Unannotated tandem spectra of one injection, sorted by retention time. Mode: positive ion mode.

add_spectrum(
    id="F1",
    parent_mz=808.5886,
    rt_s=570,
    peakList=[(808.5853, 824), (791.6768, 74), (775.5888, 26), (773.6195, 129), (757.5905, 40), (749.5123, 45), (625.5093, 63), (577.5616, 25), (577.5168, 999), (551.4961, 41), (549.4871, 274), (535.4353, 28), (523.4692, 89), (521.4506, 43), (509.4176, 27), (184.0718, 56), (88.1127, 88)]
)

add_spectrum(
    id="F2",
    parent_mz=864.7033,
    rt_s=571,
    peakList=[(847.7207, 247), (847.6697, 66), (829.7510, 28), (829.6707, 23), (647.4957, 34), (623.5004, 59), (621.4874, 29), (619.5233, 24), (605.5282, 22), (599.4961, 62), (597.4876, 77), (591.4961, 882), (577.5150, 677), (567.4372, 54), (565.4791, 999), (563.4624, 25), (551.5010, 163), (545.4549, 68), (543.4378, 105), (519.4391, 161), (339.2913, 23), (311.2393, 24)]
)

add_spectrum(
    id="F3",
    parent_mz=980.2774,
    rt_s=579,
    peakList=[(980.2783, 999), (963.7277, 429), (963.2516, 19), (895.7302, 9), (655.4908, 33), (503.1073, 65), (429.0894, 85), (415.0424, 11), (355.0680, 62), (341.0166, 29), (295.1013, 10), (291.2325, 35), (281.0523, 61), (221.0827, 25), (207.0293, 10)]
)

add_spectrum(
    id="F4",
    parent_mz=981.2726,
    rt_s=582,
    peakList=[(981.2737, 999), (964.7317, 341), (964.2733, 12), (963.7294, 57), (963.6836, 8), (921.5533, 10), (896.7494, 8), (656.4912, 26), (655.5042, 12), (655.4794, 9), (504.1083, 44), (503.1065, 31), (430.0885, 45), (429.0864, 43), (356.0703, 20), (355.0692, 40), (341.0201, 19), (295.1019, 7), (292.2299, 11), (291.2332, 26), (282.0520, 19), (281.0502, 36), (221.0853, 17)]
)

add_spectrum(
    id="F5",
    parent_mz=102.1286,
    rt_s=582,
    peakList=[(102.1280, 999), (84.0824, 13), (74.0978, 76), (72.0826, 24), (60.0837, 390), (60.0469, 546), (58.0677, 114), (57.0725, 19), (53.0043, 14)]
)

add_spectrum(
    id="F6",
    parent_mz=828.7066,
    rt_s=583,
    peakList=[(828.6985, 999), (826.0595, 13), (811.7229, 13), (811.6786, 41), (810.7673, 359), (768.6450, 21), (746.6621, 14), (746.6276, 40), (601.5241, 18), (599.4973, 13), (589.5205, 25), (587.5110, 15), (575.5009, 24), (573.4835, 26), (571.4658, 13), (569.4555, 17), (563.5094, 14), (561.5054, 11), (561.4844, 51), (559.4877, 10), (555.4432, 15), (548.5363, 21), (531.4408, 25), (530.5315, 55), (509.4521, 16), (507.4432, 22), (264.2683, 36), (236.2353, 22)]
)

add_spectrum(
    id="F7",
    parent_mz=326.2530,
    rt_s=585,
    peakList=[(309.2198, 254), (284.1595, 84), (265.9942, 119), (239.1673, 38), (225.1677, 25), (224.9781, 37), (165.0080, 32), (141.0640, 29), (107.9664, 26), (102.1326, 33), (89.1175, 92), (88.1134, 999), (84.0824, 68)]
)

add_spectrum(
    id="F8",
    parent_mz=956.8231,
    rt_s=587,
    peakList=[(956.8125, 999), (939.8727, 6), (939.7953, 18), (898.7906, 6), (898.6938, 26), (897.7352, 9), (897.6972, 6), (896.5610, 6), (874.6968, 270), (873.7083, 8), (871.7227, 8), (871.6776, 44), (849.5426, 7), (798.6525, 10), (794.7999, 10), (776.8018, 8), (772.6416, 6), (771.6513, 6), (596.4761, 6), (184.0730, 7), (88.1129, 36)]
)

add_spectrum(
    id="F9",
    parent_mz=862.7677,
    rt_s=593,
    peakList=[(845.7202, 245), (603.5331, 53), (589.4809, 74), (577.5181, 215), (575.5021, 83), (551.5022, 999), (549.4874, 51), (88.1136, 62)]
)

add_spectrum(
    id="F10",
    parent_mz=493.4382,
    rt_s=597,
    peakList=[(103.1316, 288), (102.1284, 999), (60.0835, 20)]
)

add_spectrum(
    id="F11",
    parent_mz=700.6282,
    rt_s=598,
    peakList=[(700.6201, 536), (683.5969, 999), (602.5170, 33), (580.5431, 40), (413.3077, 302), (161.0260, 24), (143.0154, 172)]
)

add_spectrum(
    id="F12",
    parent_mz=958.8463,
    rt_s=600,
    peakList=[(900.7136, 55), (876.7109, 999), (875.7006, 29), (873.6925, 40), (88.1127, 25)]
)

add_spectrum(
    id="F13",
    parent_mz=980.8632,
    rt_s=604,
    peakList=[(980.8570, 999), (977.7221, 7), (963.7242, 192), (945.8253, 7), (945.7957, 21), (895.7308, 8), (826.7104, 8), (655.5133, 7), (655.4849, 13), (429.0978, 7), (291.2332, 12), (102.1280, 161), (100.1116, 6)]
)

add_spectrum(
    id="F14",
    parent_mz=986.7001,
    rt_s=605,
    peakList=[(986.6980, 999), (928.7440, 26), (926.7181, 61), (904.7153, 18), (901.7219, 805), (825.6827, 36)]
)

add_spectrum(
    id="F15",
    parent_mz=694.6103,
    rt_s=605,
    peakList=[(694.6145, 525), (677.5834, 129), (579.5352, 999), (485.4007, 24), (457.3667, 58), (417.3399, 32), (407.2542, 23), (205.1203, 21), (153.0913, 22)]
)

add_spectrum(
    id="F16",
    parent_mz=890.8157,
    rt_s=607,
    peakList=[(890.8085, 999), (873.7496, 38), (617.5145, 9), (605.5486, 18), (603.5338, 85), (591.4920, 8), (577.5183, 176), (575.5027, 39), (88.1135, 372)]
)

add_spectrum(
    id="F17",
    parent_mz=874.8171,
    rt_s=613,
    peakList=[(871.9789, 55), (857.7485, 922), (856.7471, 22), (839.7399, 143), (605.5406, 46), (604.5359, 39), (603.5247, 266), (602.5220, 215), (601.5096, 953), (600.5059, 815), (599.5037, 249), (579.5245, 465), (578.5208, 439), (577.5095, 999), (576.5050, 891), (575.4971, 749), (574.4905, 465), (573.4865, 160), (550.4921, 22), (340.2916, 26), (339.2872, 32), (314.2771, 36), (313.2733, 34), (265.2482, 23), (264.2401, 32), (263.2355, 53), (262.2242, 46), (261.2210, 55)]
)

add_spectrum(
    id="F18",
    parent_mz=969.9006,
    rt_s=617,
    peakList=[(903.7347, 42), (827.7047, 49), (578.5232, 42), (89.1173, 87), (88.1132, 999)]
)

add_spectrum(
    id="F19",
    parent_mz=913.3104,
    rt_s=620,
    peakList=[(913.3083, 999), (896.7729, 158), (895.7757, 49), (894.8570, 20), (853.7233, 72), (632.6248, 24), (628.5308, 17), (625.5232, 21), (616.5404, 147), (615.5345, 174), (614.5230, 80), (613.8890, 82), (613.5181, 93), (612.8885, 132), (611.8741, 27), (610.8671, 40), (609.8643, 183), (608.8553, 295), (607.8412, 26), (604.5410, 34), (603.5273, 29), (602.5218, 28), (601.5171, 50), (600.4966, 42), (599.5061, 73), (590.5253, 18), (590.5054, 20), (589.5112, 64)]
)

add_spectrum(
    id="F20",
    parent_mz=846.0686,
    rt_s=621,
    peakList=[(828.8011, 913), (758.5499, 999), (575.4977, 217), (573.4815, 651), (369.3481, 174)]
)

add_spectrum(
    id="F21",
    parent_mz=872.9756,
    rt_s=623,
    peakList=[(855.7420, 381), (837.7258, 78), (605.5468, 29), (603.5318, 38), (601.5159, 267), (599.5063, 554), (577.5202, 277), (575.5042, 999), (573.4894, 373), (551.5101, 34), (339.2924, 24), (319.2672, 21), (313.2751, 34), (265.2535, 23), (263.2380, 37), (261.2225, 47), (243.2088, 32)]
)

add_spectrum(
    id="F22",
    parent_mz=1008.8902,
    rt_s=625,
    peakList=[(1008.8889, 999), (976.6750, 8), (948.7320, 8), (948.6692, 11), (945.7065, 9), (924.3099, 9), (924.2787, 5), (923.7335, 8), (907.7839, 20), (907.7524, 29), (906.7808, 6), (603.5623, 6), (603.5404, 12), (602.5297, 9), (602.5082, 6), (601.5423, 7), (601.5132, 12), (102.1290, 147), (100.1159, 7), (88.1129, 14)]
)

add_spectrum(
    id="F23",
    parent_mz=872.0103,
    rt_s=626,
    peakList=[(854.8326, 138), (854.7489, 276), (854.7067, 69), (601.5148, 289), (600.6117, 173), (600.5927, 58), (598.4967, 692), (589.5292, 343), (575.5013, 57), (574.6145, 56), (574.5916, 847), (573.5172, 113), (573.4834, 113), (572.6030, 56), (572.5742, 999), (572.5493, 226), (572.4732, 423), (234.1934, 72), (135.1156, 137)]
)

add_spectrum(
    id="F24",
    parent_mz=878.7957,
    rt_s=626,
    peakList=[(878.7958, 999), (861.7745, 33), (860.7645, 7), (843.6886, 6), (607.5460, 8), (606.5456, 15), (605.5287, 83), (604.5278, 91), (603.5261, 60), (602.5237, 25), (581.5294, 48), (580.5262, 92), (579.5191, 137), (578.5111, 123), (577.5093, 84), (576.5015, 32), (552.5140, 5)]
)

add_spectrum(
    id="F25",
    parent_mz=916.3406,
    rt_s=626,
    peakList=[(916.3362, 999), (614.8921, 26), (613.8896, 210), (612.8840, 482), (611.8774, 519), (610.8715, 63)]
)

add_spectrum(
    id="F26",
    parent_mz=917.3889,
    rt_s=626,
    peakList=[(614.8922, 89), (613.8896, 695), (612.8826, 999), (611.8767, 135)]
)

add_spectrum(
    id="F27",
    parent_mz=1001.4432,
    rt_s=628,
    peakList=[(1001.4372, 999), (984.8480, 14), (984.7990, 24), (966.6823, 14), (936.6406, 9), (934.5998, 16), (932.7725, 33), (920.6721, 9), (919.7637, 13), (919.2850, 11), (914.8740, 9), (906.7638, 15), (905.7458, 11), (905.7080, 11), (900.7557, 9), (896.8755, 15), (896.8628, 11), (880.7387, 11), (867.7427, 37), (836.5454, 13), (700.5288, 24), (656.5694, 40), (655.5672, 20), (654.5467, 30), (652.5450, 11), (118.0843, 12), (102.1277, 169), (88.1132, 22)]
)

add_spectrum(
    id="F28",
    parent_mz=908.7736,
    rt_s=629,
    peakList=[(908.7698, 999), (891.7755, 20), (625.5106, 12), (624.5032, 9), (621.5416, 5), (611.5393, 15), (589.5201, 6), (587.5369, 13), (579.5327, 19), (561.5239, 22), (102.1284, 160)]
)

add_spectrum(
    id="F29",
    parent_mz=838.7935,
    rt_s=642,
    peakList=[(838.7835, 999), (821.5830, 23), (803.7810, 8), (803.6014, 34), (791.6030, 10), (791.5516, 72), (779.6401, 8), (773.5421, 105), (773.5148, 19), (763.5075, 8), (761.5021, 135), (649.5987, 15), (593.5527, 20), (579.5326, 101), (577.5114, 9), (565.5171, 399), (564.5300, 28), (551.5033, 196), (541.4902, 10), (539.5339, 16), (537.4847, 91), (521.2621, 10), (392.1999, 9)]
)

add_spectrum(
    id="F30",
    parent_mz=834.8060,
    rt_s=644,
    peakList=[(817.7639, 142), (774.5820, 34), (589.5560, 59), (577.5212, 37), (575.5021, 243), (563.5389, 177), (561.5226, 999), (537.5233, 926), (535.5060, 166)]
)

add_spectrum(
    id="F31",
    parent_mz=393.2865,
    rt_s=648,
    peakList=[(393.2895, 955), (281.1698, 148), (280.1582, 88), (263.1524, 41), (262.1558, 45), (169.0378, 146), (168.0347, 124), (167.0340, 103), (151.0286, 598), (150.0271, 896), (149.0226, 999), (122.0331, 29), (114.1361, 29), (113.1324, 46), (71.0864, 46), (57.0716, 24)]
)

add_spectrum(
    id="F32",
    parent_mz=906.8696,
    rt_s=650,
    peakList=[(903.9388, 24), (889.8120, 85), (633.5773, 270), (632.5667, 62), (609.5700, 122), (608.5673, 114), (607.5554, 999), (606.5516, 843), (605.5414, 866), (604.5360, 638), (603.5323, 205), (579.5234, 33), (578.5203, 30), (577.5165, 275), (576.5018, 34)]
)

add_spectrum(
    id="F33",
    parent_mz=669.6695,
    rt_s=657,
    peakList=[(370.3547, 999), (369.3514, 746), (243.2106, 20), (161.1325, 28), (147.1169, 24)]
)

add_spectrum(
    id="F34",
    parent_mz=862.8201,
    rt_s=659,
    peakList=[(862.8148, 999), (845.7911, 138), (617.5848, 16), (605.5457, 14), (603.5338, 62), (591.5695, 92), (589.5523, 619), (577.5197, 77), (575.5023, 98), (565.5524, 508), (563.5377, 426), (561.5208, 78)]
)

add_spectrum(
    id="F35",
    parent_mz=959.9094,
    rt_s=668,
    peakList=[(942.8555, 226), (924.8455, 50), (688.6304, 75), (686.6124, 58), (664.6325, 40), (662.6146, 865), (661.6125, 360), (660.6002, 999), (659.5981, 428), (636.6003, 38), (604.5394, 75), (603.5324, 54), (602.5211, 893), (601.5170, 544), (574.4905, 54)]
)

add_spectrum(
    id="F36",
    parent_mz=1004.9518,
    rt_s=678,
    peakList=[(1004.9469, 999), (987.9974, 11), (986.9951, 11), (970.0021, 44), (969.9469, 7), (965.8569, 173), (965.8106, 7), (952.0018, 11), (945.7845, 19), (944.9840, 14), (944.7398, 14), (923.2861, 7), (922.8231, 7), (683.6161, 6), (650.6416, 6), (639.5325, 12), (618.6190, 12), (369.3581, 27), (157.1205, 13), (88.1138, 61), (60.0833, 10)]
)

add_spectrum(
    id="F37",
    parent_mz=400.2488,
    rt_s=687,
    peakList=[(400.2501, 424), (383.3605, 25), (383.2786, 25), (311.2933, 31), (299.1584, 34), (271.1540, 37), (102.1279, 35), (88.1129, 999)]
)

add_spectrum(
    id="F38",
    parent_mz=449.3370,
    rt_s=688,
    peakList=[(449.3414, 999), (366.2030, 12), (102.1281, 53), (88.1119, 17), (59.0619, 500)]
)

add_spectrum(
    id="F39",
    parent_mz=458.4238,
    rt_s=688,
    peakList=[(458.4196, 852), (441.3882, 48), (441.3311, 60), (441.2958, 101), (423.1972, 21), (398.2976, 146), (398.2784, 37), (397.2899, 33), (357.1856, 30), (315.1940, 22), (285.1623, 27), (173.0405, 27), (132.1379, 25), (102.1291, 40), (88.1129, 999)]
)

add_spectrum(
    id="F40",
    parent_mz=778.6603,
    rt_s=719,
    peakList=[(778.6578, 997), (761.6309, 126), (760.6452, 32), (743.6207, 999), (731.5876, 35), (725.6086, 111), (713.5698, 33), (491.3402, 29), (489.3222, 33), (473.3293, 295), (461.2915, 62), (369.3496, 21), (237.0430, 34), (221.0474, 182), (193.0158, 30), (116.1435, 22)]
)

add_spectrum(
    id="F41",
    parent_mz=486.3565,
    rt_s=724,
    peakList=[(486.3558, 999), (426.1918, 12), (413.2568, 18), (401.1654, 12), (399.2554, 63), (269.1054, 12), (102.1283, 49), (88.1132, 397), (59.0643, 12)]
)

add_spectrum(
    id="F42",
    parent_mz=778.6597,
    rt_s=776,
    peakList=[(778.6583, 999), (761.6305, 122), (760.6528, 31), (743.6216, 976), (731.5853, 23), (725.6111, 110), (713.5685, 35), (491.3395, 32), (489.3257, 32), (473.3298, 280), (461.2931, 59), (237.0419, 33), (221.0476, 176), (193.0159, 27)]
)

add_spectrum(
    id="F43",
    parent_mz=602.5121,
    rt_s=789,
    peakList=[(602.5160, 999), (525.2200, 28), (441.3795, 10), (384.3182, 11), (217.1210, 16), (88.1129, 453)]
)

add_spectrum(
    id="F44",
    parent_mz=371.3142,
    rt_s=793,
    peakList=[(355.0697, 145), (354.3781, 100), (354.3423, 126), (354.2881, 82), (354.2677, 63), (354.1668, 50), (336.9418, 74), (311.0110, 118), (310.3058, 82), (284.2057, 135), (284.1930, 163), (284.1596, 248), (282.2758, 73), (268.2616, 410), (266.9983, 136), (259.1890, 328), (241.1806, 244), (147.0654, 202), (129.0544, 728), (111.0442, 306), (105.0269, 75), (102.1288, 492), (102.0883, 54), (101.0597, 184), (89.1149, 54), (88.1127, 999), (84.0839, 77), (59.0621, 438)]
)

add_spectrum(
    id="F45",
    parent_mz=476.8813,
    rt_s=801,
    peakList=[(460.2894, 999), (459.2802, 665), (459.1807, 380), (458.9070, 285), (440.8696, 372), (433.0198, 830), (432.9821, 508), (432.9529, 277), (416.9931, 589), (416.9729, 453), (416.8305, 905), (414.8306, 361), (398.8321, 708), (394.2421, 264), (394.2211, 176), (391.9223, 263), (372.9492, 171), (356.9377, 963), (347.9940, 579), (345.0848, 371), (338.8401, 408), (329.8438, 161), (269.0372, 473), (263.0136, 432), (133.0835, 153), (128.9520, 428), (102.1311, 134), (88.1152, 770)]
)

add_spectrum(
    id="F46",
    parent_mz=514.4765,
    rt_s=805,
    peakList=[(514.4810, 999), (413.2671, 468), (240.9493, 22), (102.1278, 25), (88.1131, 794)]
)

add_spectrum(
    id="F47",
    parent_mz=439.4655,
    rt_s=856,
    peakList=[(439.4611, 716), (422.3378, 33), (398.2965, 23), (379.8456, 23), (352.3561, 195), (352.2365, 46), (352.2030, 22), (338.2107, 27), (102.1285, 107), (89.1168, 23), (88.1134, 999)]
)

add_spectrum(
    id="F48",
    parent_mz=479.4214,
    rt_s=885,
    peakList=[(89.1163, 231), (88.1134, 999)]
)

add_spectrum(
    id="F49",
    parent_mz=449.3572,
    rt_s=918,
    peakList=[(102.1282, 45), (59.0631, 999)]
)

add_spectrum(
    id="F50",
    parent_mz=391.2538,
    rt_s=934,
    peakList=[(279.1591, 85), (261.1482, 28), (167.0337, 142), (149.0229, 999), (113.1328, 28), (71.0874, 34), (57.0727, 21)]
)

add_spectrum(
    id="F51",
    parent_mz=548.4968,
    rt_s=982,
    peakList=[(548.5031, 999), (531.4760, 150), (489.2472, 43), (475.4129, 958), (419.3517, 866), (317.1055, 31), (219.1739, 30), (205.1231, 38), (167.0693, 205), (163.1108, 41), (149.0592, 378), (107.0496, 165), (102.1283, 47), (88.1129, 28)]
)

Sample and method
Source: Homo sapiens
Method: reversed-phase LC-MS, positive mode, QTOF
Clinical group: scleroderma, low risk of PAH
Material: plasma
Treatment: peak exercise
Study: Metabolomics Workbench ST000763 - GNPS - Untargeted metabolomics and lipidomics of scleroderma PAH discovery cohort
